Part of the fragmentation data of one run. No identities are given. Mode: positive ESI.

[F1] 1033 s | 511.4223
```
177.026: 3562
206.928: 2922
256.260: 2206
283.171: 4523
327.135: 2768
379.109: 3071
467.164: 9999
467.434: 4023
468.143: 3567
495.201: 2514
```

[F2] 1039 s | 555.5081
```
361.114: 3158
371.216: 1700
405.167: 1488
449.312: 1690
467.200: 2547
511.187: 9999
512.134: 1488
536.428: 1604
537.218: 2584
538.402: 2617
```

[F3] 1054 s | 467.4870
```
239.091: 6840
240.176: 2973
283.064: 4189
311.011: 3672
337.130: 2663
355.044: 7890
405.237: 3896
423.169: 9999
431.123: 3215
449.367: 3513
```

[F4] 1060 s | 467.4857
```
283.035: 7338
331.229: 4604
337.150: 6308
338.063: 5336
339.229: 6000
355.002: 8046
364.025: 5488
377.147: 5986
379.140: 5331
423.196: 9999
```

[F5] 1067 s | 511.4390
```
238.053: 2424
371.058: 3154
405.064: 2221
423.166: 4050
449.144: 4235
449.527: 2241
467.152: 9999
490.075: 3415
495.273: 3139
500.866: 2152
```

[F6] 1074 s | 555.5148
```
361.115: 2860
371.043: 4203
371.285: 2590
379.043: 2791
421.070: 2876
467.225: 4891
493.198: 2586
505.210: 3007
511.184: 9999
550.809: 2824
```

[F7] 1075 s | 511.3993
```
327.210: 3493
371.022: 2043
380.200: 1987
449.175: 2300
467.163: 9999
489.536: 3198
492.289: 1853
493.246: 3078
494.456: 2546
509.223: 2597
```

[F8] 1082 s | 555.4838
```
423.198: 2545
447.366: 1614
467.189: 1578
474.188: 2002
493.158: 3674
511.215: 9999
512.200: 1853
513.270: 2704
524.991: 1560
538.472: 2042
```

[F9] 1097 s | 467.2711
```
293.114: 2761
333.084: 3276
365.959: 2822
367.042: 3032
386.229: 3872
423.189: 9999
443.259: 3147
448.418: 3415
449.434: 2690
451.265: 5346
```

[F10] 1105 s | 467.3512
```
261.073: 3278
303.117: 3530
368.763: 3210
379.113: 3479
405.081: 3811
423.115: 9999
423.285: 3486
437.089: 9179
442.878: 4333
444.808: 3657
```

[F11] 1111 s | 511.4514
```
291.054: 1521
305.178: 2252
423.251: 2737
467.234: 9999
472.371: 1905
487.963: 1791
489.476: 2871
491.273: 2176
491.715: 1766
501.878: 1514
```

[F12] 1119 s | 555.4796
```
362.887: 2396
379.134: 2445
405.095: 2703
423.329: 1727
449.237: 2520
455.022: 1683
506.714: 2698
511.275: 9999
533.022: 1658
537.153: 1643
```

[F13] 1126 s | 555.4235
```
361.906: 3134
441.084: 3425
449.129: 4022
455.186: 6219
467.201: 3591
511.259: 9999
513.382: 5008
514.366: 3460
523.704: 3500
553.165: 4251
```

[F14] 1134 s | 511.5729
```
346.025: 2961
405.157: 3034
423.169: 5426
467.177: 9999
469.306: 2794
471.704: 2883
492.191: 3621
493.211: 6440
494.081: 3741
496.526: 2802
```

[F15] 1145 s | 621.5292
```
215.014: 6230
239.071: 9999
383.075: 4270
427.166: 3244
533.208: 7538
574.975: 3952
577.240: 6098
592.806: 5331
599.179: 3508
604.499: 4746
```

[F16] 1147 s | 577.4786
```
177.069: 6933
215.032: 2328
239.127: 4792
251.064: 3923
259.019: 2822
283.122: 3347
383.151: 3110
489.203: 9999
533.178: 2491
537.616: 3225
```

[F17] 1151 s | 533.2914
```
177.091: 9999
215.016: 8236
283.185: 5053
313.085: 4589
339.151: 5429
383.099: 3935
427.152: 6083
445.316: 6674
474.772: 3886
489.202: 6908
```

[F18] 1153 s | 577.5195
```
177.056: 7558
188.985: 4777
232.773: 5185
239.114: 5405
283.171: 4609
313.178: 5624
339.117: 8090
401.129: 5454
489.294: 7612
533.241: 9999
```

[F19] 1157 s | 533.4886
```
177.109: 5942
238.958: 4526
239.176: 4172
283.125: 3169
295.076: 2522
339.152: 3525
427.226: 3952
445.183: 9999
489.215: 5839
515.293: 4038
```

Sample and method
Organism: Fungi
Mass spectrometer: amaZon X
Preparation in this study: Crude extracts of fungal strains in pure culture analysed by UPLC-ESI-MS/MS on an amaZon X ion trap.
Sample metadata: method: UPLC-ESI-MS/MS, amaZon X; material: crude extract of pure fungal culture; setting: root endosphere isolate
Data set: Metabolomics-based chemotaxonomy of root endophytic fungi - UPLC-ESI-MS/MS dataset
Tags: Endophytes, Fungi
